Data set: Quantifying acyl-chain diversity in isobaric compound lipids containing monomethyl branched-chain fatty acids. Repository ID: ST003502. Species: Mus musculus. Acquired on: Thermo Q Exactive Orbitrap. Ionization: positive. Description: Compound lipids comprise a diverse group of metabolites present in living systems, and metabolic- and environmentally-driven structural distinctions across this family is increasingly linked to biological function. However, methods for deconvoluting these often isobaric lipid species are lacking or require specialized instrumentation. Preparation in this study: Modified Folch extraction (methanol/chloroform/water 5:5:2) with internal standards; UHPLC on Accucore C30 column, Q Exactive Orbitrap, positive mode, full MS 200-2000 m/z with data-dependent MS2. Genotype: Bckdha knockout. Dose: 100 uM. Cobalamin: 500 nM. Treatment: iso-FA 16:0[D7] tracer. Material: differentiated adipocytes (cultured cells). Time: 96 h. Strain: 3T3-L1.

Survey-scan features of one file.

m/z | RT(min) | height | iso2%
867.8110 | 24.57 | 1.8e6 | -
927.7412 | 24.57 | 7.0e5 | -
207.1950 | 24.57 | 6.5e5 | -
810.7557 | 24.59 | 2.2e6 | -
831.7313 | 24.59 | 1.4e6 | -
206.9442 | 24.59 | 1.3e6 | -
555.5242 | 24.59 | 7.7e5 | -
861.8441 | 24.59 | 7.4e5 | -
862.6326 | 24.59 | 7.3e5 | -
320.3169 | 24.59 | 4.7e5 | -
207.0719 | 24.59 | 3.6e5 | -
827.6770 | 24.60 | 2.9e6 | -
1611.5146 | 24.60 | 1.2e6 | -
1638.5316 | 24.60 | 1.2e6 | -
864.7619 | 24.62 | 4.8e5 | -
528.4998 | 24.63 | 3.6e6 | -
1616.4707 | 24.63 | 3.3e6 | 61
875.7091 | 24.63 | 3.3e6 | 23
802.6916 | 24.63 | 1.7e6 | -
822.6978 | 24.63 | 1.5e6 | -
940.8308 | 24.63 | 1.2e6 | -
784.7403 | 24.63 | 1.2e6 | -
827.9328 | 24.63 | 7.1e5 | -
200.4404 | 24.63 | 5.3e5 | -
845.8275 | 24.64 | 3.2e6 | -
923.8761 | 24.64 | 2.4e6 | -
882.8344 | 24.64 | 1.5e6 | -
1590.4545 | 24.64 | 1.2e6 | 59
966.8472 | 24.64 | 1.1e6 | -
954.8476 | 24.64 | 1.1e6 | -
502.4838 | 24.64 | 9.9e5 | -
584.5627 | 24.64 | 7.7e5 | -
895.8447 | 24.64 | 7.4e5 | -
909.8600 | 24.66 | 1.7e6 | -
774.7445 | 24.66 | 1.6e6 | -
817.7966 | 24.66 | 1.2e6 | -
938.8953 | 24.66 | 7.5e5 | -
1661.4574 | 24.67 | 1.1e6 | -
1635.4399 | 24.69 | 1.3e6 | -
554.5151 | 24.69 | 8.1e5 | -
559.5499 | 24.69 | 4.8e5 | -
867.6822 | 24.70 | 2.8e6 | -
829.7269 | 24.70 | 2.1e6 | -
1680.4302 | 24.70 | 2.0e6 | 67
887.7835 | 24.70 | 1.9e6 | -
886.7858 | 24.70 | 1.4e6 | -
211.6870 | 24.70 | 1.1e6 | -
937.8914 | 24.70 | 9.0e5 | -
211.9377 | 24.70 | 6.0e5 | -
1654.4155 | 24.71 | 2.1e6 | 79
1649.4562 | 24.73 | 1.1e6 | -
552.4968 | 24.74 | 1.0e6 | -
311.2574 | 24.74 | 9.2e5 | -
1623.4421 | 24.76 | 3.4e6 | -
842.6676 | 24.76 | 2.9e6 | -
804.7167 | 24.76 | 2.7e6 | -
205.1832 | 24.76 | 2.4e6 | -
205.4340 | 24.76 | 1.2e6 | -
313.2732 | 24.77 | 7.9e5 | -
237.2208 | 24.79 | 1.1e6 | -
893.8293 | 24.80 | 2.2e6 | -
1630.4017 | 24.81 | 2.9e6 | -
815.6538 | 24.81 | 1.9e6 | -
1597.4260 | 24.81 | 1.7e6 | 60
1578.3706 | 24.81 | 1.2e6 | -
843.6687 | 24.81 | 9.5e5 | -
848.8416 | 24.83 | 8.8e5 | -
578.5228 | 24.84 | 9.4e5 | -
859.7596 | 24.85 | 2.5e6 | -
1576.3698 | 24.85 | 1.6e6 | -
882.8113 | 24.85 | 1.4e6 | -
552.5060 | 24.85 | 1.3e6 | -
852.7962 | 24.87 | 3.7e6 | -
877.7267 | 24.87 | 3.3e6 | -
495.4398 | 24.87 | 3.3e6 | -
942.8482 | 24.87 | 1.9e6 | -
573.4873 | 24.87 | 1.5e6 | -
875.7105 | 24.87 | 5.4e5 | -
773.6639 | 24.88 | 1.6e6 | -
868.6854 | 24.90 | 8.7e5 | -
914.8167 | 24.90 | 6.0e5 | -
840.7901 | 24.91 | 1.9e6 | -
897.8596 | 24.91 | 1.8e6 | -
925.8912 | 24.91 | 1.1e6 | -
959.8765 | 24.91 | 5.8e5 | -
1650.4622 | 24.91 | 5.7e5 | -
1680.4277 | 24.91 | 4.8e5 | -
923.8741 | 24.91 | 4.8e5 | -
908.7683 | 24.92 | 2.9e6 | -
869.8270 | 24.92 | 1.8e6 | -
883.8483 | 24.92 | 1.0e6 | -
973.8891 | 24.92 | 7.3e5 | -
776.7141 | 24.92 | 6.2e5 | -
570.5469 | 24.92 | 6.2e5 | -
955.8494 | 24.92 | 3.8e5 | -
867.6829 | 24.94 | 1.2e6 | -
519.4404 | 24.94 | 5.5e5 | -
634.4517 | 24.94 | 4.4e5 | -
871.8438 | 24.95 | 2.9e6 | -
814.7758 | 24.97 | 2.9e6 | -
899.8746 | 24.97 | 2.6e6 | -
857.8292 | 24.97 | 1.7e6 | -
816.8639 | 24.97 | 1.3e6 | -
544.5313 | 24.97 | 1.1e6 | -
887.9484 | 24.97 | 7.4e5 | -
836.7136 | 24.97 | 5.6e5 | -
542.5158 | 24.97 | 5.3e5 | -
901.9642 | 24.97 | 5.0e5 | -
949.8897 | 24.97 | 4.6e5 | -
940.9023 | 24.97 | 4.1e5 | -
873.9316 | 24.97 | 3.4e5 | -
815.7021 | 24.98 | 9.0e5 | -
502.3732 | 24.98 | 3.4e5 | -
948.8012 | 25.00 | 3.7e6 | 33
806.7232 | 25.00 | 3.2e6 | -
766.6914 | 25.00 | 2.9e6 | -
859.8442 | 25.00 | 2.2e6 | -
844.7387 | 25.00 | 2.2e6 | -
845.8260 | 25.00 | 1.8e6 | -
833.7411 | 25.00 | 1.6e6 | -
760.5844 | 25.00 | 1.6e6 | -
780.7069 | 25.00 | 1.5e6 | -
663.4534 | 25.00 | 1.3e6 | -
788.7601 | 25.00 | 1.3e6 | -
826.7722 | 25.00 | 1.2e6 | -
516.5000 | 25.00 | 9.4e5 | -
558.5473 | 25.00 | 9.3e5 | -
764.5738 | 25.00 | 9.0e5 | -
565.5672 | 25.00 | 7.9e5 | -
750.5589 | 25.00 | 5.6e5 | -
909.8570 | 25.00 | 4.4e5 | -
828.7073 | 25.00 | 4.0e5 | -
924.8763 | 25.00 | 3.7e5 | -
921.8603 | 25.00 | 3.6e5 | -
537.5363 | 25.00 | 3.5e5 | -
936.8821 | 25.00 | 3.5e5 | -
963.9066 | 25.00 | 3.4e5 | -
867.8134 | 25.01 | 3.3e6 | -
878.7266 | 25.01 | 1.9e6 | -
873.8573 | 25.01 | 1.4e6 | 22
954.7598 | 25.01 | 4.8e5 | -
953.7570 | 25.01 | 4.7e5 | -
1637.4587 | 25.01 | 3.5e5 | -
894.7032 | 25.01 | 3.5e5 | -
436.3416 | 25.02 | 3.8e6 | -
492.4042 | 25.02 | 3.5e6 | 8
927.7397 | 25.02 | 2.5e6 | -
450.3572 | 25.02 | 2.0e6 | -
413.2657 | 25.02 | 1.4e6 | -
895.8429 | 25.02 | 5.6e5 | -
871.9142 | 25.02 | 3.6e5 | -
787.6778 | 25.02 | 3.3e5 | -
944.8613 | 25.04 | 9.7e5 | -
842.8811 | 25.04 | 4.2e5 | -
992.8622 | 25.04 | 3.8e5 | -
978.8469 | 25.04 | 3.4e5 | -
868.8164 | 25.05 | 2.0e6 | -
589.5186 | 25.05 | 5.0e5 | -
881.6991 | 25.05 | 4.5e5 | -
261.1481 | 25.05 | 4.4e5 | -
910.8642 | 25.05 | 3.4e5 | -
479.3920 | 25.07 | 2.8e6 | -
804.7439 | 25.07 | 1.4e6 | -
952.8306 | 25.07 | 7.9e5 | -
854.7602 | 25.07 | 4.4e5 | -
919.8515 | 25.08 | 2.6e6 | -
533.4926 | 25.08 | 9.0e5 | -
855.6829 | 25.08 | 8.5e5 | -
966.8477 | 25.08 | 8.1e5 | -
968.8596 | 25.08 | 7.7e5 | -
980.8612 | 25.08 | 7.5e5 | -
407.2557 | 25.08 | 6.6e5 | -
982.8741 | 25.08 | 5.0e5 | -
563.5029 | 25.10 | 2.0e6 | -
561.4873 | 25.10 | 1.7e6 | -
558.5368 | 25.10 | 1.3e6 | -
936.8010 | 25.10 | 8.6e5 | -
684.6022 | 25.10 | 7.3e5 | -
722.5054 | 25.10 | 4.6e5 | -
849.8466 | 25.10 | 3.6e5 | -
320.3170 | 25.10 | 3.4e5 | -
850.8562 | 25.11 | 3.5e6 | -
857.7716 | 25.11 | 2.9e6 | -
901.7248 | 25.11 | 2.8e6 | -
1660.6113 | 25.11 | 2.6e6 | 64
1658.5183 | 25.11 | 1.2e6 | 73
683.5990 | 25.11 | 1.0e6 | -
919.9270 | 25.11 | 8.8e5 | -
209.2090 | 25.11 | 6.4e5 | -
535.4717 | 25.12 | 2.8e6 | -
903.7390 | 25.12 | 2.5e6 | 17
700.6256 | 25.12 | 1.9e6 | -
877.8724 | 25.12 | 1.5e6 | -
1632.5029 | 25.12 | 1.4e6 | 50
834.8214 | 25.12 | 1.1e6 | -
905.9109 | 25.12 | 1.1e6 | -
876.8709 | 25.12 | 9.7e5 | -
507.4765 | 25.12 | 7.2e5 | -
819.8148 | 25.12 | 7.1e5 | -
1655.6496 | 25.12 | 6.7e5 | -
371.1007 | 25.12 | 5.0e5 | -
954.8456 | 25.12 | 3.5e5 | -
878.7582 | 25.14 | 1.1e6 | -
829.6693 | 25.14 | 6.2e5 | -
934.8537 | 25.14 | 4.3e5 | -
564.5836 | 25.14 | 4.3e5 | -
910.7849 | 25.15 | 2.7e6 | -
1634.5905 | 25.15 | 7.1e5 | -
889.8767 | 25.15 | 5.5e5 | -
877.7236 | 25.17 | 3.6e6 | -
537.4878 | 25.17 | 1.6e6 | -
537.5593 | 25.17 | 1.1e6 | -
956.8630 | 25.17 | 8.4e5 | -
824.8418 | 25.17 | 6.7e5 | -
975.9080 | 25.17 | 6.3e5 | -
989.9233 | 25.17 | 5.7e5 | -
805.7890 | 25.17 | 5.0e5 | -
852.8014 | 25.18 | 2.8e6 | -
818.7229 | 25.18 | 2.4e6 | -
509.4561 | 25.18 | 2.3e6 | -
852.8702 | 25.18 | 2.0e6 | -
792.7073 | 25.18 | 1.4e6 | -
861.8488 | 25.18 | 1.3e6 | -
928.8315 | 25.18 | 1.1e6 | -
787.6788 | 25.18 | 1.1e6 | -
891.8961 | 25.18 | 9.7e5 | -
825.7731 | 25.18 | 9.0e5 | -
918.9195 | 25.18 | 7.9e5 | -
949.8915 | 25.18 | 5.0e5 | -
866.8152 | 25.19 | 1.7e6 | -
932.9356 | 25.19 | 9.6e5 | -
890.8875 | 25.19 | 8.1e5 | -
1652.4732 | 25.19 | 6.3e5 | -
961.8881 | 25.19 | 4.8e5 | -
963.9053 | 25.19 | 3.7e5 | -
838.7806 | 25.21 | 2.6e6 | -
1679.5789 | 25.21 | 1.2e6 | 52
778.7270 | 25.21 | 1.2e6 | -
752.7107 | 25.21 | 7.5e5 | -
1653.5660 | 25.21 | 6.3e5 | -
946.9496 | 25.21 | 6.3e5 | -
419.3149 | 25.21 | 5.6e5 | -
910.8654 | 25.21 | 4.6e5 | -
481.4612 | 25.21 | 4.0e5 | -
876.7424 | 25.22 | 3.8e6 | -
1698.5478 | 25.22 | 3.3e6 | 95
950.8170 | 25.22 | 1.5e6 | -
938.8944 | 25.22 | 4.9e5 | -
535.5073 | 25.22 | 4.8e5 | -
582.5455 | 25.22 | 3.9e5 | -
664.4566 | 25.22 | 3.5e5 | -
213.9519 | 25.24 | 9.1e5 | -
1694.5990 | 25.24 | 8.2e5 | -
603.5338 | 25.24 | 4.6e5 | -
887.8197 | 25.25 | 3.0e6 | -
896.8409 | 25.25 | 2.3e6 | -
895.8451 | 25.25 | 1.0e6 | -
859.7681 | 25.25 | 7.8e5 | -
1672.5321 | 25.27 | 3.1e6 | 69
542.5525 | 25.27 | 5.3e5 | -
929.7567 | 25.28 | 8.8e5 | -
214.2028 | 25.28 | 5.0e5 | -
812.7708 | 25.29 | 1.9e6 | -
207.4481 | 25.29 | 1.6e6 | -
1667.5766 | 25.29 | 1.4e6 | 67
555.5245 | 25.29 | 7.6e5 | -
320.3170 | 25.29 | 4.8e5 | -
830.6949 | 25.31 | 2.4e6 | -
551.4949 | 25.31 | 2.1e6 | -
827.7856 | 25.32 | 3.4e6 | -
794.7241 | 25.32 | 3.0e6 | -
819.7304 | 25.32 | 1.5e6 | -
1615.5444 | 25.32 | 1.1e6 | -
833.7449 | 25.32 | 1.0e6 | -
207.6989 | 25.32 | 7.6e5 | -
903.7421 | 25.34 | 2.2e6 | -
927.8142 | 25.34 | 7.4e5 | -
1620.5000 | 25.35 | 1.6e6 | -
1692.5049 | 25.36 | 1.5e6 | -
846.8322 | 25.36 | 1.4e6 | -
875.6986 | 25.38 | 1.8e6 | -
895.7141 | 25.38 | 1.4e6 | -
817.7996 | 25.38 | 9.8e5 | -
1666.4915 | 25.39 | 1.5e6 | -
1710.4754 | 25.39 | 1.4e6 | -
877.7251 | 25.39 | 1.1e6 | -
858.7592 | 25.39 | 7.3e5 | -
582.5465 | 25.39 | 6.6e5 | -
218.6948 | 25.39 | 5.4e5 | -
889.8004 | 25.42 | 3.6e6 | -
869.6981 | 25.43 | 3.2e6 | -
870.7016 | 25.43 | 3.0e6 | -
1684.4596 | 25.43 | 2.9e6 | 71
850.6899 | 25.43 | 2.1e6 | -
212.1909 | 25.43 | 1.7e6 | -
880.7747 | 25.45 | 3.6e6 | 23
888.7984 | 25.45 | 3.2e6 | -
1679.5043 | 25.45 | 2.9e6 | 60
831.7425 | 25.45 | 2.3e6 | -
212.4418 | 25.45 | 9.2e5 | -
1653.4903 | 25.49 | 3.5e6 | 70
822.9028 | 25.49 | 2.0e6 | -
205.6871 | 25.50 | 2.2e6 | -
313.2730 | 25.50 | 1.2e6 | -
846.7526 | 25.52 | 3.5e6 | -
805.7270 | 25.52 | 2.7e6 | 57
794.7236 | 25.52 | 2.1e6 | -
925.8020 | 25.52 | 1.8e6 | -
205.9379 | 25.52 | 1.0e6 | -
205.8148 | 25.52 | 6.4e5 | -
205.8105 | 25.52 | 5.2e5 | -
843.6836 | 25.53 | 3.4e6 | 26
793.7108 | 25.53 | 1.3e6 | -
663.4523 | 25.53 | 8.8e5 | -
601.5186 | 25.55 | 8.3e5 | -
830.7590 | 25.55 | 7.6e5 | -
1601.4560 | 25.56 | 1.9e6 | 84
889.8355 | 25.56 | 1.4e6 | -
1606.4128 | 25.57 | 2.7e6 | 65
895.8433 | 25.57 | 2.7e6 | -
830.7171 | 25.57 | 1.4e6 | -
840.7913 | 25.57 | 1.2e6 | -
861.7727 | 25.57 | 9.7e5 | -
818.6722 | 25.57 | 6.2e5 | -
1581.4010 | 25.59 | 1.1e6 | -
958.8785 | 25.59 | 9.9e5 | -
547.4715 | 25.60 | 2.6e6 | -
1680.5079 | 25.60 | 4.7e5 | -
939.9066 | 25.60 | 4.4e5 | -
880.7414 | 25.62 | 2.4e6 | -
1685.4627 | 25.62 | 1.2e6 | -
817.6692 | 25.62 | 1.1e6 | -
240.2680 | 25.62 | 4.5e5 | -
897.8580 | 25.63 | 7.7e5 | -
1672.4581 | 25.63 | 4.4e5 | -
931.8454 | 25.65 | 2.8e6 | -
521.4559 | 25.65 | 1.3e6 | -
591.5342 | 25.65 | 5.0e5 | -
913.8911 | 25.66 | 2.4e6 | -
899.8757 | 25.66 | 2.3e6 | -
846.7556 | 25.66 | 2.2e6 | -
914.8917 | 25.66 | 2.2e6 | 12
778.7272 | 25.66 | 2.0e6 | -
842.8062 | 25.66 | 1.9e6 | -
794.7219 | 25.66 | 1.9e6 | -
818.7224 | 25.66 | 1.6e6 | -
871.9144 | 25.66 | 1.4e6 | -
836.8375 | 25.66 | 1.4e6 | -
927.9066 | 25.66 | 1.3e6 | 32
885.8605 | 25.66 | 1.2e6 | -
828.7847 | 25.66 | 1.0e6 | -
792.7072 | 25.66 | 9.2e5 | -
570.5469 | 25.66 | 7.2e5 | -
1656.5842 | 25.66 | 5.4e5 | -
831.7619 | 25.66 | 4.3e5 | -
929.9953 | 25.67 | 2.5e6 | -
859.9156 | 25.67 | 5.3e5 | -
1647.4436 | 25.67 | 3.7e5 | -
850.8550 | 25.69 | 3.3e6 | -
901.9627 | 25.69 | 2.5e6 | 18
887.9470 | 25.69 | 1.5e6 | 28
912.7990 | 25.69 | 1.4e6 | -
493.4076 | 25.69 | 1.4e6 | -
813.8031 | 25.70 | 2.8e6 | 18
872.9177 | 25.70 | 1.2e6 | -
544.5309 | 25.70 | 1.0e6 | -
843.8817 | 25.70 | 4.4e5 | -
842.7279 | 25.72 | 2.6e6 | -
542.5518 | 25.72 | 2.3e6 | -
887.8747 | 25.72 | 1.8e6 | -
873.8612 | 25.72 | 1.3e6 | -
565.5187 | 25.72 | 1.0e6 | -
887.8173 | 25.72 | 1.0e6 | -
901.8904 | 25.72 | 9.4e5 | -
858.7018 | 25.72 | 5.1e5 | -
1670.5964 | 25.72 | 4.2e5 | -
678.4781 | 25.72 | 3.4e5 | -
479.3919 | 25.73 | 2.8e6 | -
450.3572 | 25.73 | 1.9e6 | -
893.7564 | 25.73 | 1.2e6 | -
816.7905 | 25.73 | 1.2e6 | -
887.7443 | 25.73 | 7.3e5 | -
865.7617 | 25.73 | 6.3e5 | -
972.8927 | 25.73 | 3.3e5 | -
787.7874 | 25.74 | 1.8e6 | -
413.2656 | 25.74 | 1.6e6 | -
916.8307 | 25.74 | 1.0e6 | -
815.7094 | 25.74 | 7.0e5 | 55
889.8792 | 25.74 | 3.4e5 | -
846.7548 | 25.76 | 2.1e6 | -
950.8159 | 25.76 | 1.9e6 | -
818.7222 | 25.76 | 1.7e6 | -
794.7218 | 25.76 | 1.7e6 | -
465.3763 | 25.76 | 1.6e6 | -
856.7745 | 25.76 | 1.6e6 | -
827.7812 | 25.76 | 1.5e6 | -
792.7073 | 25.76 | 1.1e6 | -
835.7563 | 25.76 | 5.2e5 | -
448.3499 | 25.76 | 4.6e5 | -
960.8814 | 25.76 | 4.0e5 | -
